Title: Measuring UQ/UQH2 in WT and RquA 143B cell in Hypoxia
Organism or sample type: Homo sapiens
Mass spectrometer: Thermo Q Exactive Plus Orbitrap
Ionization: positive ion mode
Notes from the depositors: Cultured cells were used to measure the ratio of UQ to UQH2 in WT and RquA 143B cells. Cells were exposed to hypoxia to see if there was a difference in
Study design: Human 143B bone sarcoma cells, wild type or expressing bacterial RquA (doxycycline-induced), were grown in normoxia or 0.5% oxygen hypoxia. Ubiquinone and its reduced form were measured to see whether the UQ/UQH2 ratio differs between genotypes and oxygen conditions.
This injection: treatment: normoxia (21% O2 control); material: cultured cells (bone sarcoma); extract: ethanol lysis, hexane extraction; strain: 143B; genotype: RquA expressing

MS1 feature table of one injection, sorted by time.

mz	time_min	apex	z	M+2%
758.048	1.99	5.2e4	-	-
761.213	1.99	5.1e4	-	-
786.297	2.00	1.0e5	-	-
606.546	2.00	4.0e4	-	-
761.036	2.00	8.0e4	-	-
679.530	2.00	4.3e4	-	-
855.568	2.00	1.0e5	-	-
887.551	2.00	8.5e4	-	-
772.068	2.00	5.6e4	-	-
845.527	2.00	4.6e4	-	-
759.050	2.00	4.5e4	-	-
769.057	2.01	4.2e4	-	-
889.527	2.01	4.2e4	-	-
851.682	2.01	7.1e4	-	-
802.061	2.01	5.8e4	-	-
849.662	2.01	4.0e4	-	-
863.654	2.01	9.1e4	-	-
613.615	2.01	1.4e5	-	-
843.693	2.01	8.6e4	-	-
886.523	2.01	7.3e4	-	-
630.619	2.01	6.7e4	-	-
738.533	2.01	6.4e4	-	-
772.063	2.01	6.3e4	-	-
751.544	2.01	6.3e4	-	-
791.575	2.01	1.2e5	-	-
840.661	2.01	8.3e4	-	-
774.034	2.02	7.0e4	-	-
758.050	2.02	5.1e4	-	-
750.647	2.02	1.5e5	-	-
844.532	2.02	9.4e4	-	-
788.050	2.02	6.6e4	-	-
745.042	2.02	6.1e4	-	-
851.670	2.02	6.0e4	-	-
679.535	2.02	5.3e4	-	-
741.551	2.02	7.5e4	-	-
786.902	2.02	8.5e4	-	-
789.032	2.02	4.0e4	-	-
795.057	2.02	5.1e4	-	-
630.626	2.03	7.4e4	-	-
845.530	2.03	6.0e4	-	-
767.044	2.03	5.0e4	-	-
870.550	2.03	7.6e4	-	-
863.657	2.03	9.4e4	-	-
802.068	2.04	4.1e4	-	-
791.572	2.04	1.4e5	-	-
750.626	2.04	1.3e5	-	-
679.521	2.04	6.4e4	-	-
760.215	2.04	5.9e4	-	-
871.548	2.04	5.7e4	-	-
788.050	2.04	5.0e4	-	-
856.581	2.04	4.5e4	-	-
817.710	2.04	1.8e5	-	-
677.531	2.04	4.5e4	-	-
831.564	2.04	4.5e4	-	-
761.820	2.04	4.4e4	-	-
733.827	2.04	4.1e4	-	-
889.535	2.04	4.0e4	-	-
876.552	2.04	5.5e4	-	-
888.532	2.05	4.2e4	-	-
775.026	2.05	4.0e4	-	-
783.044	2.05	4.0e4	-	-
843.664	2.05	8.2e4	-	-
769.053	2.05	4.1e4	-	-
705.580	2.07	9.2e4	-	-
887.554	2.07	7.2e4	-	-
860.510	2.07	7.0e4	-	-
706.867	2.07	4.4e4	-	-
787.000	2.07	4.1e4	-	-
738.527	2.07	5.8e4	-	-
869.685	2.07	4.0e4	-	-
761.819	2.07	4.9e4	-	-
846.636	2.07	4.5e4	-	-
680.484	2.08	4.6e4	-	-
751.547	2.08	5.1e4	-	-
679.529	2.08	5.7e4	-	-
852.675	2.08	7.9e4	-	-
710.550	2.08	7.3e4	-	-
633.637	2.08	5.1e4	-	-
808.424	2.08	4.1e4	-	-
840.661	2.08	9.0e4	-	-
658.561	2.08	4.9e4	-	-
750.645	2.09	1.4e5	-	-
828.549	2.09	9.9e4	-	-
851.676	2.09	9.3e4	-	-
843.696	2.09	7.3e4	-	-
694.563	2.09	5.8e4	-	-
894.685	2.09	4.4e4	-	-
805.548	2.09	1.4e5	-	-
781.565	2.09	1.0e5	-	-
689.538	2.09	4.8e4	-	-
732.902	2.09	4.5e4	-	-
705.579	2.09	9.4e4	-	-
727.541	2.09	5.4e4	-	-
657.562	2.09	1.5e5	-	-
706.281	2.09	1.4e5	-	-
863.645	2.09	1.2e5	-	-
737.586	2.09	1.1e5	-	-
848.670	2.09	9.4e4	-	-
630.628	2.09	9.1e4	-	-
766.042	2.09	8.9e4	-	-
827.678	2.09	6.6e4	-	-
707.796	2.09	5.8e4	-	-
750.626	2.10	9.9e4	-	-
819.605	2.10	8.5e4	-	-
801.667	2.10	1.4e5	-	-
760.356	2.10	1.3e5	-	-
828.677	2.10	6.6e4	-	-
892.679	2.10	4.7e4	-	-
760.809	2.10	1.1e5	1	-
663.566	2.10	5.2e4	-	-
658.566	2.10	4.9e4	-	-
793.071	2.10	3.9e4	-	-
740.554	2.11	1.6e5	-	-
706.795	2.11	1.4e5	-	-
630.619	2.11	8.1e4	-	-
841.699	2.11	7.0e4	-	-
725.525	2.11	7.0e4	-	-
706.332	2.11	1.0e5	-	-
761.358	2.11	6.5e4	-	-
678.528	2.12	1.3e5	1	-
859.601	2.12	1.1e5	-	-
840.663	2.12	8.4e4	-	-
745.044	2.12	4.1e4	-	-
860.504	2.12	6.4e4	-	-
647.455	2.13	1.0e5	-	-
680.481	2.13	4.1e4	-	-
688.521	2.13	4.0e4	-	-
866.677	2.13	9.7e4	-	-
826.664	2.13	9.5e4	-	-
705.563	2.13	8.7e4	-	-
630.629	2.13	7.7e4	-	-
760.217	2.13	5.8e4	-	-
750.625	2.14	1.1e5	-	-
786.296	2.14	1.1e5	-	-
760.958	2.14	5.6e4	-	-
758.049	2.14	5.1e4	-	-
762.033	2.14	4.3e4	-	-
739.018	2.14	4.7e4	-	-
606.546	2.14	4.1e4	-	-
772.072	2.14	4.5e4	-	-
831.567	2.14	6.7e4	-	-
779.049	2.14	6.0e4	-	-
732.207	2.14	5.6e4	-	-
737.581	2.15	9.9e4	-	-
840.644	2.15	8.8e4	-	-
860.499	2.15	7.2e4	-	-
739.525	2.15	5.4e4	-	-
604.531	2.15	1.2e5	-	-
706.868	2.15	4.8e4	-	-
752.414	2.15	4.0e4	-	-
846.635	2.15	5.5e4	-	-
769.056	2.15	4.4e4	-	-
840.660	2.16	7.7e4	-	-
817.692	2.16	1.6e5	-	-
610.590	2.16	8.6e4	-	-
802.056	2.16	5.6e4	-	-
808.425	2.16	3.9e4	-	-
705.573	2.16	9.1e4	-	-
706.744	2.16	1.1e5	-	-
780.050	2.16	7.3e4	-	-
786.999	2.16	4.9e4	-	-
753.042	2.17	6.3e4	-	-
860.510	2.17	7.2e4	-	-
760.356	2.17	1.1e5	-	-
750.644	2.18	1.4e5	-	-
851.676	2.18	9.2e4	-	-
738.528	2.18	8.1e4	-	-
751.539	2.18	6.9e4	-	-
793.062	2.18	5.0e4	-	-
760.958	2.18	5.8e4	-	-
848.650	2.18	8.0e4	-	-
601.520	2.18	1.4e5	-	-
702.421	2.18	4.2e4	-	-
831.570	2.19	4.7e4	-	-
769.053	2.20	4.4e4	-	-
860.499	2.20	6.4e4	1	-
761.819	2.21	4.8e4	-	-
731.553	2.21	1.4e5	-	-
863.652	2.21	1.1e5	-	-
793.065	2.21	4.2e4	-	-
868.673	2.21	7.7e4	-	-
841.705	2.21	6.7e4	-	-
739.525	2.21	5.0e4	-	-
664.542	2.21	1.2e5	-	-
786.901	2.21	1.0e5	-	-
761.358	2.21	5.7e4	-	-
611.540	2.21	4.9e4	-	-
705.571	2.22	9.1e4	-	-
858.608	2.22	1.6e5	-	-
840.657	2.22	1.1e5	-	-
741.552	2.22	7.9e4	-	-
787.001	2.22	4.6e4	-	-
826.676	2.22	1.0e5	-	-
851.676	2.22	8.7e4	-	-
775.028	2.22	6.3e4	-	-
679.530	2.22	5.9e4	-	-
737.576	2.22	9.5e4	-	-
846.630	2.22	5.4e4	-	-
674.462	2.23	1.2e5	-	-
843.692	2.23	7.0e4	-	-
688.519	2.23	4.0e4	-	-
817.711	2.24	1.9e5	-	-
829.690	2.24	5.9e4	-	-
760.958	2.24	5.3e4	-	-
604.534	2.24	1.0e5	-	-
846.639	2.24	3.9e4	-	-
675.465	2.24	5.0e4	-	-
804.675	2.24	4.2e4	-	-
727.538	2.25	4.5e4	-	-
733.775	2.25	5.0e4	-	-
706.868	2.25	4.2e4	-	-
752.414	2.25	3.9e4	-	-
613.615	2.25	1.6e5	-	-
616.634	2.25	6.2e4	-	-
737.577	2.26	1.0e5	-	-
840.659	2.26	7.6e4	-	-
679.537	2.26	7.0e4	-	-
828.549	2.26	6.1e4	-	-
760.958	2.26	4.7e4	-	-
747.006	2.26	4.8e4	-	-
786.900	2.26	7.9e4	-	-
860.510	2.26	6.7e4	-	-
887.559	2.26	5.5e4	-	-
767.046	2.26	4.7e4	-	-
761.874	2.26	6.7e4	-	-
772.067	2.26	4.1e4	-	-
761.358	2.26	5.8e4	-	-
705.563	2.27	8.4e4	-	-
751.537	2.27	6.1e4	-	-
745.043	2.27	4.1e4	-	-
733.286	2.27	7.9e4	-	-
760.215	2.27	5.3e4	-	-
783.420	2.27	4.1e4	-	-
775.025	2.27	4.9e4	-	-
892.680	2.27	4.9e4	-	-
706.868	2.27	4.5e4	-	-
753.033	2.28	4.9e4	-	-
848.509	2.28	4.2e4	-	-
760.356	2.28	1.1e5	-	-
632.635	2.28	1.4e5	1	-
702.419	2.28	6.0e4	-	-
601.521	2.28	4.7e4	-	-
615.627	2.28	1.6e5	-	-
751.537	2.28	6.6e4	-	-
631.621	2.28	5.8e4	-	-
849.659	2.28	4.7e4	-	-
772.064	2.29	4.5e4	-	-
758.048	2.29	4.8e4	-	-
787.002	2.29	4.0e4	-	-
664.543	2.30	1.1e5	-	-
840.660	2.30	8.5e4	-	-
904.590	2.30	5.6e4	-	-
771.054	2.30	4.3e4	-	-
731.549	2.30	1.4e5	-	-
705.584	2.30	9.7e4	-	-
733.775	2.30	5.1e4	-	-
801.052	2.30	4.9e4	-	-
860.505	2.31	5.4e4	-	-
739.023	2.31	5.1e4	-	-
761.874	2.31	6.7e4	-	-
853.676	2.31	4.5e4	-	-
886.522	2.31	6.6e4	-	-
741.551	2.31	7.4e4	-	-
887.558	2.31	6.0e4	-	-
829.690	2.31	5.7e4	-	-
745.043	2.31	4.5e4	-	-
733.346	2.32	4.9e4	-	-
840.644	2.32	7.6e4	-	-
782.049	2.32	4.6e4	-	-
752.414	2.32	3.9e4	-	-
841.702	2.32	6.7e4	-	-
769.050	2.32	5.3e4	-	-
750.643	2.33	1.5e5	-	-
705.579	2.33	9.9e4	-	-
870.553	2.33	3.9e4	-	-
760.042	2.33	5.0e4	-	-
747.002	2.33	4.5e4	-	-
767.046	2.33	4.4e4	-	-
615.626	2.34	1.4e5	-	-
816.507	2.34	6.5e4	-	-
772.069	2.34	4.6e4	-	-
775.028	2.34	6.4e4	-	-
762.033	2.34	4.3e4	-	-
731.555	2.34	1.1e5	-	-
826.664	2.34	8.9e4	-	-
633.637	2.35	4.2e4	-	-
705.578	2.35	1.1e5	-	-
849.655	2.35	4.1e4	-	-
817.712	2.35	1.6e5	-	-
863.651	2.35	9.3e4	-	-
828.548	2.35	4.7e4	-	-
731.546	2.36	1.2e5	-	-
604.535	2.36	1.1e5	-	-
664.528	2.36	7.9e4	-	-
829.690	2.36	5.3e4	-	-
726.542	2.36	7.4e4	-	-
765.549	2.36	6.7e4	-	-
848.671	2.36	8.4e4	-	-
751.521	2.37	7.4e4	-	-
870.550	2.37	4.6e4	-	-
751.533	2.37	7.0e4	-	-
826.678	2.37	9.8e4	-	-
760.874	2.38	1.4e5	-	-
841.699	2.38	7.5e4	-	-
860.505	2.38	6.8e4	-	-
844.533	2.38	5.1e4	-	-
733.286	2.38	9.9e4	-	-
843.713	2.38	8.0e4	-	-
743.566	2.38	7.8e4	-	-
848.651	2.38	7.3e4	-	-
760.042	2.38	4.7e4	-	-
753.040	2.38	4.1e4	-	-
809.428	2.38	4.0e4	-	-
664.529	2.38	8.8e4	-	-
731.556	2.39	1.3e5	-	-
851.678	2.39	9.3e4	-	-
787.002	2.39	4.0e4	-	-
829.693	2.39	5.0e4	-	-
769.046	2.39	4.7e4	-	-
892.683	2.39	5.1e4	-	-
828.547	2.40	6.4e4	-	-
767.046	2.40	4.7e4	-	-
788.015	2.40	3.9e4	-	-
764.605	2.40	2.0e5	-	-
817.693	2.40	1.9e5	-	-
852.675	2.40	8.7e4	-	-
758.047	2.40	4.9e4	-	-
678.541	2.41	1.7e5	-	-
705.570	2.41	1.4e5	-	-
733.345	2.41	7.5e4	-	-
694.568	2.41	6.0e4	-	-
876.552	2.41	4.2e4	-	-
705.585	2.41	9.6e4	-	-
840.648	2.41	7.4e4	-	-
741.553	2.41	7.3e4	-	-
887.557	2.41	5.5e4	-	-
737.576	2.41	1.0e5	-	-
849.654	2.41	5.0e4	-	-
731.552	2.41	1.3e5	-	-
851.675	2.41	9.2e4	-	-
843.692	2.41	8.0e4	-	-
760.959	2.41	6.0e4	3	-
739.018	2.42	4.6e4	-	-
828.538	2.42	4.6e4	-	-
680.482	2.42	4.0e4	1	-
758.045	2.42	7.5e4	-	-
606.545	2.42	4.1e4	-	-
870.552	2.43	5.5e4	-	-
768.037	2.43	4.2e4	-	-
750.644	2.43	1.2e5	-	-
705.566	2.43	1.0e5	-	-
892.677	2.43	4.5e4	-	-
765.529	2.43	1.0e5	-	-
772.069	2.43	4.7e4	-	-
767.047	2.44	4.9e4	-	-
753.033	2.44	4.8e4	-	-
647.456	2.44	1.8e5	-	-
702.419	2.44	4.2e4	-	-
892.686	2.45	4.1e4	-	-
739.525	2.45	5.2e4	-	-
775.028	2.45	5.1e4	-	-
732.978	2.45	4.2e4	-	-
630.618	2.45	7.1e4	-	-
743.565	2.45	6.8e4	-	-
705.569	2.46	1.1e5	-	-
744.045	2.46	5.0e4	1	-
886.516	2.46	4.2e4	-	-
732.772	2.46	2.0e5	-	-
765.526	2.46	1.2e5	-	-
739.016	2.46	5.1e4	-	-
876.553	2.46	4.3e4	-	-
848.508	2.47	4.1e4	-	-
861.501	2.47	4.2e4	-	-
732.978	2.47	4.4e4	-	-
849.661	2.48	4.8e4	-	-
750.643	2.48	1.4e5	-	-
707.796	2.48	4.0e4	-	-
786.298	2.48	9.4e4	-	-
805.541	2.48	9.2e4	-	-
843.691	2.48	6.7e4	-	-
760.032	2.48	4.5e4	-	-
664.442	2.48	7.0e4	-	-
648.457	2.48	5.2e4	-	-
758.853	2.48	4.2e4	-	-
848.672	2.49	8.3e4	-	-
887.557	2.49	5.7e4	-	-
870.547	2.49	4.6e4	-	-
752.032	2.49	8.3e4	-	-
628.536	2.49	6.7e4	-	-
761.874	2.49	6.2e4	-	-
892.678	2.49	5.2e4	-	-
610.590	2.49	9.1e4	-	-
733.345	2.49	6.8e4	-	-
665.530	2.49	5.0e4	-	-
630.618	2.50	8.4e4	-	-
786.366	2.50	8.2e4	-	-
765.530	2.50	1.1e5	-	-
732.902	2.50	9.0e4	-	-
843.692	2.50	7.8e4	-	-
733.827	2.50	1.0e5	-	-
